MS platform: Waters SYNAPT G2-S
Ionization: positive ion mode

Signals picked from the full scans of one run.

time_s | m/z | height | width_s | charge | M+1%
858 | 207.031 | 4.8e2 | 27 | - | -
858 | 794.711 | 4.6e2 | 9 | - | -
858 | 342.016 | 4.4e2 | 33 | - | -
859 | 794.719 | 5.3e2 | 11 | 1 | 39
859 | 268.977 | 4.9e2 | 31 | - | -
859 | 400.983 | 4.8e2 | 25 | - | -
859 | 689.195 | 4.2e2 | 18 | - | -
859 | 283.048 | 4.1e2 | 31 | - | -
859 | 821.733 | 3.9e2 | 13 | - | -
859 | 343.014 | 3.5e2 | 28 | - | -
860 | 230.247 | 3.5e2 | 8 | - | -
861 | 282.051 | 5.6e2 | 25 | - | -
862 | 341.016 | 1.3e3 | 40 | - | -
862 | 820.731 | 4.8e2 | 7 | 1 | 58
863 | 523.600 | 3.9e2 | 8 | - | -
865 | 570.594 | 1.4e3 | 26 | 1 | 42
865 | 503.104 | 6.0e2 | 33 | - | -
865 | 811.752 | 3.6e2 | 6 | - | -
866 | 820.738 | 6.5e2 | 16 | 1 | 43
866 | 357.066 | 4.5e2 | 29 | - | -
867 | 415.034 | 9.6e2 | 36 | - | -
867 | 822.748 | 6.3e2 | 24 | - | -
867 | 782.718 | 5.1e2 | 19 | - | -
867 | 666.584 | 4.6e2 | 11 | - | -
867 | 799.243 | 4.6e2 | 21 | - | -
868 | 794.719 | 5.5e2 | 13 | 1 | 49
868 | 836.764 | 4.3e2 | 27 | - | -
869 | 796.734 | 5.6e2 | 23 | 1 | 66
869 | 824.751 | 3.4e2 | 7 | - | -
870 | 489.054 | 4.1e2 | 11 | - | -
870 | 849.773 | 3.8e2 | 20 | - | -
871 | 822.762 | 4.0e2 | 12 | - | -
873 | 824.764 | 5.6e2 | 16 | 1 | 65
873 | 808.734 | 5.6e2 | 18 | 1 | 56
873 | 834.750 | 4.9e2 | 10 | - | -
873 | 810.751 | 4.4e2 | 15 | - | -
873 | 326.380 | 4.0e2 | 16 | - | -
874 | 848.766 | 4.8e2 | 22 | 1 | 61
875 | 809.733 | 3.9e2 | 12 | - | -
875 | 614.187 | 3.6e2 | 11 | - | -
876 | 415.035 | 9.0e2 | 40 | - | -
876 | 665.579 | 8.0e2 | 67 | - | -
876 | 326.965 | 6.7e2 | 29 | - | -
876 | 837.238 | 5.1e2 | 7 | - | -
878 | 614.176 | 4.8e2 | 19 | - | -
880 | 763.219 | 6.3e2 | 13 | 1 | 27
880 | 691.597 | 4.4e2 | 30 | - | -
881 | 522.594 | 1.3e3 | 27 | 1 | 38
881 | 487.506 | 7.7e2 | 16 | - | -
881 | 416.036 | 4.9e2 | 12 | - | -
881 | 665.588 | 4.1e2 | 11 | - | -
884 | 689.197 | 4.9e2 | 14 | 1 | 29
885 | 822.755 | 3.7e2 | 10 | - | -
886 | 285.332 | 4.9e2 | 8 | - | -
886 | 780.146 | 4.0e2 | 21 | - | -
886 | 824.769 | 3.9e2 | 16 | - | -
887 | 430.086 | 3.9e2 | 12 | - | -
889 | 488.509 | 4.4e2 | 15 | - | -
890 | 688.196 | 1.4e3 | 44 | - | -
892 | 614.178 | 5.9e2 | 14 | - | -
894 | 169.133 | 4.9e2 | 13 | - | -
895 | 552.632 | 8.0e2 | 45 | - | -
895 | 689.191 | 3.6e2 | 3 | - | -
896 | 837.238 | 4.1e2 | 16 | - | -
897 | 613.183 | 9.4e2 | 11 | - | -
898 | 297.144 | 4.4e2 | 26 | - | -
899 | 666.580 | 4.3e2 | 15 | - | -
903 | 528.510 | 3.6e2 | 8 | - | -
905 | 389.394 | 3.8e2 | 11 | - | -
905 | 578.655 | 3.7e2 | 19 | - | -
914 | 705.128 | 6.3e2 | 30 | - | -
916 | 389.395 | 4.8e2 | 14 | - | -
917 | 281.088 | 3.9e2 | 12 | - | -
918 | 339.372 | 4.4e2 | 25 | - | -
919 | 837.231 | 4.5e2 | 9 | - | -
921 | 836.246 | 5.5e2 | 5 | - | -
921 | 781.146 | 3.6e2 | 14 | - | -
922 | 552.638 | 3.6e2 | 19 | - | -
923 | 366.408 | 4.8e2 | 8 | - | -
924 | 297.145 | 4.8e2 | 11 | - | -
925 | 762.222 | 1.4e3 | 12 | - | -
927 | 528.513 | 3.9e2 | 4 | - | -
928 | 779.155 | 3.8e2 | 10 | - | -
929 | 799.242 | 3.9e2 | 32 | - | -
930 | 799.250 | 3.9e2 | 6 | - | -
935 | 689.197 | 4.4e2 | 18 | - | -
935 | 424.201 | 3.5e2 | 9 | - | -
937 | 133.063 | 3.6e2 | 27 | - | -
937 | 221.082 | 3.6e2 | 8 | - | -
939 | 779.148 | 6.6e2 | 16 | - | -
939 | 416.035 | 4.1e2 | 17 | - | -
940 | 269.302 | 6.7e2 | 12 | - | -
940 | 570.594 | 4.9e2 | 20 | - | -
940 | 707.131 | 4.5e2 | 17 | - | -
941 | 705.130 | 6.3e2 | 25 | - | -
941 | 401.215 | 4.6e2 | 44 | - | -
941 | 488.508 | 3.4e2 | 28 | - | -
942 | 356.069 | 7.3e2 | 15 | - | -
942 | 538.154 | 5.3e2 | 11 | - | -
942 | 402.413 | 4.0e2 | 10 | - | -
942 | 539.164 | 3.6e2 | 23 | - | -
942 | 181.169 | 3.5e2 | 15 | - | -
943 | 688.197 | 1.4e3 | 48 | - | -
943 | 763.222 | 4.9e2 | 5 | - | -
943 | 799.241 | 4.9e2 | 7 | - | -
943 | 150.112 | 4.1e2 | 10 | - | -
943 | 212.236 | 4.0e2 | 26 | - | -
944 | 665.578 | 6.4e2 | 28 | 1 | 48
945 | 614.182 | 5.7e2 | 21 | - | -
945 | 209.171 | 3.6e2 | 21 | - | -
946 | 516.539 | 4.6e2 | 21 | - | -
947 | 530.525 | 5.5e2 | 9 | - | -
948 | 530.530 | 4.8e2 | 11 | - | -
950 | 281.087 | 4.1e2 | 20 | - | -
951 | 281.089 | 5.3e2 | 26 | - | -
955 | 762.221 | 1.3e3 | 20 | 1 | 55
957 | 194.154 | 5.7e2 | 32 | - | -
958 | 389.394 | 4.2e2 | 23 | - | -
958 | 460.476 | 3.8e2 | 51 | - | -
959 | 133.064 | 4.3e2 | 8 | - | -
960 | 429.087 | 4.8e2 | 119 | - | -
961 | 666.587 | 3.8e2 | 12 | - | -
962 | 489.055 | 3.8e2 | 10 | - | -
963 | 439.171 | 7.7e2 | 66 | - | -
963 | 226.179 | 6.3e2 | 20 | - | -
963 | 418.241 | 3.8e2 | 15 | - | -
964 | 836.234 | 1.2e3 | 41 | - | -
967 | 150.113 | 4.5e2 | 28 | - | -
967 | 502.498 | 3.8e2 | 16 | - | -
967 | 217.105 | 3.4e2 | 8 | - | -
968 | 401.215 | 5.3e2 | 30 | - | -
969 | 389.398 | 3.9e2 | 19 | - | -
975 | 779.147 | 8.7e2 | 39 | 1 | 64
975 | 530.523 | 3.9e2 | 6 | - | -
979 | 570.601 | 4.5e2 | 7 | - | -
979 | 706.122 | 4.1e2 | 6 | - | -
981 | 837.235 | 5.3e2 | 49 | - | -
984 | 226.182 | 3.7e2 | 9 | - | -
985 | 209.153 | 4.2e2 | 28 | - | -
987 | 356.069 | 5.1e2 | 18 | - | -
987 | 335.339 | 3.7e2 | 51 | - | -
989 | 836.235 | 1.1e3 | 23 | - | -
989 | 389.396 | 4.9e2 | 42 | - | -
989 | 209.172 | 3.5e2 | 22 | - | -
992 | 689.196 | 4.6e2 | 33 | - | -
992 | 363.371 | 3.5e2 | 19 | - | -
993 | 799.246 | 6.6e2 | 23 | - | -
993 | 614.184 | 4.9e2 | 9 | - | -
993 | 357.065 | 3.6e2 | 7 | - | -
994 | 269.304 | 6.9e2 | 12 | - | -
995 | 226.105 | 3.6e2 | 4 | - | -
996 | 708.130 | 3.6e2 | 38 | - | -
997 | 836.236 | 1.2e3 | 31 | - | -
997 | 124.087 | 5.9e2 | 95 | - | -
997 | 460.477 | 4.6e2 | 40 | - | -
997 | 400.983 | 3.8e2 | 14 | - | -
998 | 230.247 | 7.8e2 | 95 | - | -
998 | 169.133 | 6.1e2 | 46 | - | -
998 | 552.631 | 3.9e2 | 20 | - | -
1000 | 780.156 | 7.8e2 | 11 | - | -
1000 | 423.198 | 7.8e2 | 74 | - | -
1000 | 402.408 | 5.0e2 | 29 | - | -
1000 | 258.279 | 4.8e2 | 10 | - | -
1000 | 376.358 | 4.1e2 | 7 | - | -
1002 | 688.197 | 1.4e3 | 93 | - | -
1002 | 402.094 | 3.9e2 | 9 | - | -
1004 | 335.342 | 4.3e2 | 25 | - | -
1004 | 181.169 | 3.7e2 | 36 | - | -
1005 | 241.271 | 9.0e2 | 174 | - | -
1005 | 422.470 | 4.7e2 | 38 | - | -
1006 | 212.236 | 4.0e2 | 15 | - | -
1007 | 528.508 | 5.1e2 | 9 | - | -
1009 | 763.220 | 5.0e2 | 16 | - | -
1009 | 500.478 | 3.7e2 | 6 | - | -
1010 | 522.595 | 4.1e2 | 14 | - | -
1010 | 707.137 | 3.7e2 | 13 | - | -
1012 | 439.170 | 7.1e2 | 38 | - | -
1012 | 530.527 | 5.8e2 | 40 | - | -
1013 | 538.161 | 9.0e2 | 52 | - | -
1014 | 401.215 | 5.4e2 | 24 | - | -
1014 | 356.069 | 4.8e2 | 13 | - | -
1014 | 348.324 | 3.9e2 | 13 | - | -
1019 | 613.180 | 1.7e3 | 188 | - | -
1021 | 143.031 | 3.5e2 | 8 | - | -
1024 | 836.246 | 3.8e2 | 6 | - | -
1025 | 614.178 | 6.6e2 | 55 | - | -
1026 | 356.069 | 7.1e2 | 31 | - | -
1027 | 285.334 | 7.6e2 | 127 | - | -
1027 | 837.238 | 4.0e2 | 26 | - | -
1027 | 528.511 | 3.7e2 | 33 | - | -
1028 | 707.135 | 6.4e2 | 8 | 1 | 48
1028 | 763.218 | 5.6e2 | 12 | - | -
1028 | 375.096 | 3.7e2 | 27 | - | -
1030 | 782.145 | 4.7e2 | 13 | - | -
1030 | 266.998 | 4.4e2 | 31 | - | -
1034 | 282.050 | 5.0e2 | 21 | - | -
1034 | 392.243 | 3.5e2 | 27 | - | -
1036 | 130.159 | 8.9e2 | 44 | - | -
1036 | 282.054 | 3.8e2 | 7 | - | -
1037 | 281.089 | 8.6e2 | 67 | - | -
1037 | 357.069 | 3.6e2 | 18 | - | -
1038 | 665.578 | 4.1e2 | 19 | - | -
1040 | 341.018 | 6.2e2 | 6 | - | -
1040 | 182.190 | 6.0e2 | 167 | - | -
1040 | 326.964 | 5.2e2 | 12 | - | -
1040 | 401.217 | 4.3e2 | 6 | - | -
1041 | 782.138 | 3.7e2 | 11 | - | -
1043 | 240.231 | 3.7e2 | 16 | - | -
1043 | 402.096 | 3.6e2 | 43 | - | -
1046 | 705.131 | 1.5e3 | 10 | - | -
1047 | 537.163 | 1.1e3 | 193 | - | -
1048 | 801.238 | 9.1e2 | 11 | - | -
1048 | 782.146 | 6.0e2 | 18 | - | -
1048 | 111.091 | 5.0e2 | 26 | - | -
1048 | 837.230 | 3.6e2 | 20 | - | -
1050 | 388.392 | 1.5e3 | 251 | - | -
1050 | 143.041 | 5.1e2 | 10 | - | -
1050 | 178.873 | 3.9e2 | 16 | - | -
1051 | 209.172 | 3.7e2 | 17 | - | -
1052 | 570.594 | 5.2e2 | 26 | - | -
1054 | 836.244 | 4.7e2 | 11 | - | -
1058 | 488.504 | 3.6e2 | 9 | - | -
1059 | 539.160 | 4.0e2 | 5 | - | -
1061 | 614.179 | 6.5e2 | 12 | - | -
1062 | 613.189 | 5.9e2 | 14 | - | -
1062 | 356.069 | 3.7e2 | 57 | - | -
1063 | 801.250 | 9.1e2 | 8 | - | -
1063 | 357.066 | 3.9e2 | 27 | - | -
1064 | 762.224 | 5.0e2 | 10 | - | -
1066 | 632.110 | 5.9e2 | 10 | - | -
1066 | 143.038 | 4.8e2 | 13 | - | -
1066 | 389.393 | 4.2e2 | 13 | - | -
1067 | 225.008 | 5.2e2 | 16 | - | -
1067 | 126.021 | 5.2e2 | 15 | - | -
1068 | 112.895 | 9.0e2 | 57 | - | -
1068 | 782.152 | 5.3e2 | 9 | - | -
1069 | 176.875 | 1.4e3 | 68 | - | -
1069 | 139.914 | 5.0e2 | 58 | - | -
1069 | 335.340 | 4.2e2 | 60 | - | -
1070 | 160.901 | 6.5e2 | 30 | - | -
1070 | 708.133 | 4.1e2 | 8 | - | -
1070 | 726.226 | 4.0e2 | 8 | - | -
1070 | 528.510 | 3.9e2 | 29 | - | -
1072 | 781.135 | 5.3e2 | 5 | - | -
1073 | 762.204 | 3.5e2 | 14 | - | -
1075 | 802.248 | 6.5e2 | 7 | 1 | 47
1077 | 836.222 | 4.0e2 | 11 | - | -
1078 | 530.527 | 5.4e2 | 8 | - | -
1079 | 141.050 | 4.1e2 | 8 | - | -
1080 | 633.109 | 6.7e2 | 38 | - | -
1082 | 402.408 | 4.6e2 | 8 | - | -
1083 | 356.070 | 3.9e2 | 12 | - | -
1084 | 801.258 | 5.7e2 | 9 | - | -
1086 | 112.895 | 1.0e3 | 37 | - | -
1086 | 835.248 | 6.4e2 | 12 | - | -
1087 | 631.110 | 1.2e3 | 36 | 1 | 50
1088 | 706.130 | 1.7e3 | 40 | - | -
1088 | 502.495 | 3.4e2 | 12 | - | -
1090 | 707.128 | 1.5e3 | 94 | 1 | 51
1092 | 114.893 | 5.5e2 | 60 | - | -
1092 | 726.226 | 3.6e2 | 22 | - | -
1092 | 286.042 | 3.6e2 | 7 | - | -
1093 | 516.539 | 6.5e2 | 16 | - | -
1094 | 143.037 | 9.0e2 | 17 | - | -
1094 | 341.017 | 5.2e2 | 17 | - | -
1095 | 160.902 | 4.1e2 | 7 | - | -
1097 | 781.146 | 1.6e3 | 83 | 1 | 48
1097 | 241.987 | 9.8e2 | 16 | - | -
1097 | 322.990 | 4.6e2 | 20 | - | -
1097 | 785.230 | 3.9e2 | 29 | 1 | 42
1097 | 365.156 | 3.5e2 | 68 | - | -
1098 | 286.045 | 4.2e2 | 7 | - | -
1099 | 761.225 | 7.8e2 | 9 | - | -
1099 | 366.408 | 4.0e2 | 10 | - | -
1099 | 363.372 | 3.5e2 | 28 | - | -
1101 | 528.512 | 5.7e2 | 29 | - | -
1103 | 460.476 | 6.7e2 | 10 | - | -
1105 | 802.244 | 6.2e2 | 7 | - | -
1108 | 709.120 | 3.5e2 | 19 | - | -
1108 | 401.216 | 3.4e2 | 13 | - | -
1110 | 301.019 | 4.2e2 | 18 | - | -
1110 | 688.186 | 3.6e2 | 9 | - | -
1111 | 781.157 | 7.2e2 | 7 | - | -
1112 | 439.173 | 7.4e2 | 7 | - | -
1112 | 538.156 | 4.6e2 | 9 | - | -
1112 | 801.230 | 4.2e2 | 7 | - | -
1114 | 266.035 | 9.4e2 | 30 | 1 | 20
1114 | 278.951 | 8.8e2 | 45 | - | -
1114 | 143.038 | 6.5e2 | 32 | - | -
1114 | 101.020 | 3.8e2 | 7 | - | -
1115 | 136.940 | 4.6e2 | 23 | - | -
1115 | 420.964 | 4.1e2 | 30 | - | -
1116 | 280.949 | 3.7e2 | 16 | - | -
1120 | 439.170 | 9.3e2 | 97 | 1 | 32
1120 | 783.145 | 4.5e2 | 50 | - | -
1120 | 436.941 | 4.1e2 | 5 | - | -
1120 | 837.238 | 3.7e2 | 25 | 1 | 60
1121 | 243.019 | 5.0e2 | 22 | - | -
1121 | 258.997 | 4.1e2 | 8 | - | -
1122 | 294.930 | 4.0e2 | 4 | - | -
1123 | 708.118 | 3.6e2 | 6 | - | -
1125 | 165.051 | 4.2e2 | 14 | - | -
1127 | 398.971 | 5.1e2 | 16 | - | -
1127 | 783.151 | 3.8e2 | 11 | - | -
1128 | 158.012 | 1.2e3 | 28 | - | -
1128 | 382.996 | 6.2e2 | 14 | - | -
1128 | 436.940 | 5.1e2 | 20 | - | -
1128 | 338.966 | 4.9e2 | 17 | - | -
1129 | 144.032 | 1.5e3 | 81 | - | -
1129 | 286.043 | 7.2e2 | 11 | - | -
1129 | 102.968 | 3.6e2 | 23 | - | -
1129 | 267.036 | 3.5e2 | 18 | - | -
1130 | 101.008 | 1.0e3 | 86 | - | -
1130 | 198.976 | 6.7e2 | 22 | - | -
1130 | 404.989 | 4.6e2 | 13 | - | -
1130 | 257.966 | 4.1e2 | 13 | - | -
1130 | 383.999 | 3.8e2 | 27 | - | -
1133 | 307.014 | 3.8e2 | 16 | - | -
1134 | 159.007 | 1.2e3 | 76 | - | -
1135 | 145.027 | 7.2e2 | 28 | - | -
1137 | 366.407 | 3.6e2 | 17 | - | -
1138 | 287.042 | 4.9e2 | 13 | - | -
1138 | 472.449 | 3.6e2 | 56 | 1 | 32
1139 | 836.231 | 8.9e2 | 8 | 1 | 32
1139 | 782.145 | 5.3e2 | 28 | - | -
1140 | 763.209 | 3.7e2 | 28 | - | -
1143 | 301.021 | 5.8e2 | 6 | - | -
1143 | 326.964 | 4.0e2 | 24 | - | -
1144 | 341.013 | 3.9e2 | 11 | - | -
1145 | 836.238 | 7.0e2 | 12 | - | -
1145 | 522.593 | 4.0e2 | 19 | - | -
1147 | 133.063 | 4.4e2 | 10 | - | -
1147 | 324.986 | 4.4e2 | 33 | - | -
1150 | 376.355 | 4.4e2 | 16 | - | -
1151 | 230.246 | 5.9e2 | 38 | - | -
1151 | 503.104 | 4.0e2 | 60 | - | -
1151 | 384.994 | 3.8e2 | 16 | - | -
1151 | 262.981 | 3.4e2 | 11 | - | -
1152 | 285.042 | 1.2e3 | 58 | - | -
1152 | 762.227 | 4.1e2 | 12 | - | -
1152 | 404.988 | 4.1e2 | 7 | - | -
1152 | 323.989 | 3.9e2 | 33 | - | -
1153 | 228.009 | 3.9e2 | 22 | - | -
1154 | 398.974 | 6.4e2 | 42 | - | -
1154 | 287.039 | 5.0e2 | 21 | 1 | 31
1154 | 214.953 | 5.0e2 | 26 | - | -
1154 | 488.506 | 3.5e2 | 66 | - | -
1155 | 762.218 | 8.0e2 | 12 | - | -
1156 | 322.988 | 1.1e3 | 70 | - | -
1156 | 143.037 | 8.8e2 | 18 | - | -
1156 | 803.240 | 4.3e2 | 16 | - | -
1156 | 257.963 | 3.6e2 | 12 | - | -
1158 | 530.526 | 5.3e2 | 15 | - | -
1159 | 284.045 | 1.2e3 | 48 | - | -
1163 | 301.018 | 5.9e2 | 62 | - | -
1163 | 516.540 | 5.4e2 | 16 | - | -
1164 | 382.997 | 6.3e2 | 36 | - | -
1164 | 300.023 | 4.9e2 | 37 | - | -
1165 | 242.984 | 1.7e3 | 75 | 1 | 12
1165 | 123.040 | 4.2e2 | 20 | - | -
1165 | 258.996 | 4.1e2 | 29 | - | -
1167 | 262.978 | 5.6e2 | 9 | - | -
1167 | 420.965 | 4.5e2 | 45 | - | -
1168 | 762.215 | 1.0e3 | 105 | - | -
1168 | 570.594 | 5.3e2 | 24 | - | -
1168 | 182.998 | 4.4e2 | 63 | - | -
1168 | 360.956 | 3.4e2 | 37 | - | -
1169 | 389.395 | 4.8e2 | 29 | - | -
1169 | 216.941 | 4.4e2 | 6 | - | -
1169 | 224.025 | 3.8e2 | 26 | - | -
1169 | 474.466 | 3.7e2 | 15 | - | -
1170 | 230.247 | 6.1e2 | 40 | - | -
1170 | 258.278 | 4.9e2 | 52 | - | -
1170 | 104.992 | 4.8e2 | 20 | - | -
1170 | 133.063 | 4.0e2 | 38 | - | -
1171 | 802.247 | 5.4e2 | 15 | - | -
1171 | 112.895 | 5.3e2 | 75 | - | -
1171 | 257.967 | 5.0e2 | 41 | - | -
1171 | 102.968 | 4.8e2 | 33 | - | -
1172 | 143.038 | 7.4e2 | 26 | - | -
1172 | 111.091 | 4.1e2 | 63 | - | -
1173 | 614.176 | 4.5e2 | 20 | - | -
1173 | 401.215 | 4.5e2 | 67 | - | -
1174 | 260.957 | 3.6e2 | 19 | - | -
1175 | 247.027 | 3.7e2 | 14 | - | -
1176 | 785.231 | 3.8e2 | 29 | - | -
1177 | 707.120 | 4.6e2 | 16 | - | -
1179 | 307.011 | 6.5e2 | 55 | - | -
1179 | 762.204 | 4.5e2 | 5 | - | -
1181 | 631.110 | 4.1e2 | 19 | - | -
1181 | 414.952 | 3.9e2 | 25 | - | -
1181 | 240.002 | 3.6e2 | 24 | - | -
1183 | 338.966 | 8.1e2 | 42 | - | -
1183 | 356.068 | 3.5e2 | 35 | - | -
1184 | 286.046 | 4.8e2 | 7 | - | -
1184 | 247.031 | 3.9e2 | 23 | - | -
1185 | 835.222 | 6.2e2 | 12 | - | -
1186 | 124.086 | 5.4e2 | 45 | - | -
1187 | 688.187 | 4.8e2 | 15 | - | -
1187 | 614.178 | 3.5e2 | 40 | - | -
